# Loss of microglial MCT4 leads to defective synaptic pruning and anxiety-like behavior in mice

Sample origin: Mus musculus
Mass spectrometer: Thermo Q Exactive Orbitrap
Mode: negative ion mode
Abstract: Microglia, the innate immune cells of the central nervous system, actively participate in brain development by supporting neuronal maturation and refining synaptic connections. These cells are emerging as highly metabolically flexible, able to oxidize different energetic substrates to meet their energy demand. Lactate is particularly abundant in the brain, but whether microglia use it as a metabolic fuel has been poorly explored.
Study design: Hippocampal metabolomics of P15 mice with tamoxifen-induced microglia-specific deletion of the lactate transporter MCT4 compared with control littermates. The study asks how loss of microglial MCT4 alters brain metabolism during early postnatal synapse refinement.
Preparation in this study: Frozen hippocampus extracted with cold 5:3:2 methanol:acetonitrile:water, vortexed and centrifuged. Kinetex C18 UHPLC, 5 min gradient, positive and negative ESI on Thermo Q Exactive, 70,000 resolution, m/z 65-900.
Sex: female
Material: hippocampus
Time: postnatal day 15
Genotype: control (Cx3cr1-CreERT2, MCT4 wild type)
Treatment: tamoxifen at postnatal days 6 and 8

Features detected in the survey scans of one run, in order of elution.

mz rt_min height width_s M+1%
279.233 3.66 9.7e3 8 -
228.100 3.66 8.6e3 5 -
293.127 3.66 8.6e3 6 -
378.293 3.66 8.5e3 4 -
241.120 3.66 8.1e3 14 -
580.360 3.66 8.1e3 3 -
254.116 3.66 7.9e3 6 -
218.104 3.66 7.8e3 6 -
222.120 3.66 7.7e3 5 -
421.148 3.66 7.4e3 7 -
253.120 3.66 6.4e3 3 -
108.032 3.66 6.4e3 7 -
590.338 3.66 6.3e3 2 -
100.039 3.66 5.2e3 3 -
121.028 3.66 6.6e4 4 -
189.088 3.66 7.1e3 5 -
116.923 3.67 2.7e4 3 -
214.073 3.67 1.5e4 33 -
152.045 3.67 1.2e4 37 -
110.897 3.67 9.4e3 12 -
224.068 3.67 8.5e3 20 -
118.003 3.68 8.7e4 3 -
94.003 3.68 6.5e4 2 -
102.008 3.68 4.7e4 2 -
156.030 3.68 4.7e4 3 -
103.016 3.68 4.0e4 2 -
167.035 3.68 2.1e4 4 -
91.012 3.68 1.2e4 2 -
202.036 3.68 7.5e3 4 -
142.015 3.69 4.6e4 6 -
174.030 3.69 9.3e3 2 -
446.241 3.70 8.4e3 15 -
618.484 3.70 7.3e3 14 -
237.053 3.70 7.2e3 2 -
757.526 3.70 6.5e3 3 -
654.461 3.70 5.7e3 4 -
461.349 3.71 8.0e3 63 -
145.026 3.71 7.8e3 3 -
703.597 3.71 1.2e4 26 -
136.862 3.71 1.1e4 7 -
130.930 3.72 1.5e4 6 -
135.944 3.73 9.1e4 3 -
87.007 3.73 7.0e4 6 -
467.286 3.73 3.9e4 28 31
248.079 3.73 3.6e4 2 -
97.064 3.73 3.1e4 4 -
137.939 3.73 3.0e4 3 -
158.870 3.73 2.4e4 6 -
180.033 3.73 2.0e4 4 -
111.007 3.73 2.0e4 3 -
407.265 3.73 1.2e4 7 -
149.904 3.73 9.6e3 4 -
240.081 3.73 7.2e3 3 -
285.083 3.74 9.1e4 2 -
245.103 3.74 6.4e4 3 -
143.070 3.74 6.1e4 4 -
277.051 3.74 5.9e4 24 -
687.578 3.74 5.9e4 4 52
201.076 3.74 5.5e4 4 -
804.575 3.74 4.3e4 2 -
776.544 3.74 4.0e4 2 -
200.985 3.74 3.8e4 2 -
453.271 3.74 3.7e4 2 -
173.056 3.74 3.6e4 1 -
273.134 3.74 3.4e4 3 -
187.061 3.74 3.3e4 8 -
257.103 3.74 3.2e4 3 -
830.591 3.74 2.8e4 2 -
273.098 3.74 2.6e4 3 -
213.076 3.74 2.5e4 4 -
579.357 3.74 2.4e4 3 -
99.044 3.74 2.4e4 5 -
243.087 3.74 2.3e4 3 -
802.560 3.74 2.3e4 2 -
227.092 3.74 2.2e4 3 -
231.123 3.74 2.2e4 2 -
742.539 3.74 2.2e4 2 -
287.113 3.74 2.2e4 2 -
241.108 3.74 2.0e4 5 -
289.129 3.74 2.0e4 3 -
255.087 3.74 2.0e4 2 -
419.151 3.74 2.0e4 27 -
315.145 3.74 1.9e4 3 -
169.086 3.74 1.8e4 3 -
301.129 3.74 1.8e4 2 -
700.528 3.74 1.8e4 3 64
317.124 3.74 1.8e4 2 -
217.853 3.74 1.8e4 3 -
112.014 3.74 1.8e4 2 -
125.059 3.74 1.8e4 3 -
365.164 3.74 1.7e4 7 -
108.901 3.74 1.7e4 3 -
411.170 3.74 1.7e4 1 -
239.092 3.74 1.6e4 2 -
229.071 3.74 1.6e4 3 -
331.140 3.74 1.4e4 3 -
215.055 3.74 1.4e4 2 -
259.082 3.74 1.4e4 3 -
154.050 3.74 1.4e4 2 -
313.129 3.74 1.3e4 3 -
285.097 3.74 1.3e4 2 -
261.098 3.74 1.3e4 2 -
301.093 3.74 1.2e4 3 -
199.061 3.74 1.2e4 28 -
345.155 3.74 1.1e4 3 -
155.978 3.74 1.1e4 7 -
245.066 3.74 1.1e4 2 -
303.108 3.74 1.0e4 2 -
299.113 3.74 1.0e4 2 -
283.118 3.74 1.0e4 2 -
247.082 3.74 9.2e3 2 -
216.051 3.74 9.1e3 6 -
231.087 3.75 1.0e5 3 -
540.330 3.75 8.8e4 3 29
94.924 3.75 8.5e4 3 -
130.956 3.75 5.8e4 3 -
259.118 3.75 5.0e4 3 -
568.361 3.75 4.8e4 4 -
137.034 3.75 4.3e4 3 -
103.039 3.75 3.9e4 4 -
566.346 3.75 3.9e4 3 -
818.591 3.75 3.6e4 4 43
242.985 3.75 3.3e4 13 -
790.560 3.75 3.1e4 4 45
229.108 3.75 3.1e4 3 -
199.097 3.75 3.0e4 3 -
844.606 3.75 2.8e4 3 -
271.118 3.75 2.2e4 3 -
169.833 3.75 2.1e4 2 -
480.309 3.75 1.9e4 6 -
174.886 3.75 1.9e4 4 -
816.575 3.75 1.9e4 2 -
125.023 3.75 1.8e4 2 -
285.134 3.75 1.5e4 2 -
329.160 3.75 1.5e4 2 -
96.921 3.75 1.3e4 3 -
197.082 3.75 1.3e4 35 -
269.103 3.75 1.3e4 2 -
299.150 3.75 1.2e4 2 -
287.150 3.75 1.2e4 2 -
153.091 3.75 1.0e4 2 -
153.018 3.75 9.3e3 2 -
221.081 3.75 8.5e3 3 -
286.910 3.75 6.7e4 3 -
232.924 3.75 4.2e4 4 -
119.946 3.75 4.0e4 1 -
104.952 3.75 3.3e4 1 -
130.943 3.75 2.9e4 3 -
243.123 3.75 2.9e4 3 -
215.092 3.76 1.0e5 3 -
129.054 3.76 9.2e4 4 -
159.938 3.76 9.1e4 2 -
100.932 3.76 8.5e4 3 -
71.012 3.76 6.4e4 4 -
220.959 3.76 6.4e4 2 -
168.988 3.76 6.0e4 3 -
142.974 3.76 5.6e4 2 -
153.867 3.76 4.9e4 3 -
174.991 3.76 4.9e4 3 -
132.866 3.76 3.9e4 10 -
116.971 3.76 3.6e4 2 -
160.976 3.76 3.0e4 2 -
257.139 3.76 2.4e4 2 -
134.864 3.76 2.3e4 2 -
137.023 3.76 2.1e4 4 -
196.024 3.76 2.0e4 2 -
128.958 3.76 1.9e4 2 -
171.019 3.76 1.6e4 3 -
301.165 3.76 1.5e4 2 -
151.039 3.76 1.1e4 3 -
243.160 3.77 9.1e4 2 -
129.018 3.77 9.0e4 4 -
75.007 3.77 8.1e4 4 -
73.028 3.77 7.3e4 17 -
171.102 3.77 6.0e4 3 -
212.834 3.77 6.0e4 2 -
215.128 3.77 5.7e4 2 -
214.832 3.77 5.5e4 2 -
229.144 3.77 5.2e4 2 -
85.006 3.77 4.3e4 2 -
595.288 3.77 4.0e4 2 -
85.028 3.77 3.8e4 5 -
105.959 3.77 3.8e4 2 -
72.992 3.77 3.4e4 5 -
283.191 3.77 3.3e4 2 -
580.361 3.77 3.3e4 5 31
146.907 3.77 3.3e4 2 -
212.979 3.77 3.2e4 3 -
241.144 3.77 2.8e4 1 -
185.117 3.77 2.5e4 2 -
315.181 3.77 2.4e4 2 -
155.962 3.77 2.4e4 1 -
142.980 3.77 2.3e4 3 -
131.070 3.77 1.8e4 4 -
917.476 3.77 1.4e4 3 -
153.990 3.77 1.2e4 4 -
554.346 3.77 9.4e4 4 34
440.812 3.77 7.6e4 2 -
474.792 3.77 6.6e4 2 -
160.933 3.77 6.5e4 5 -
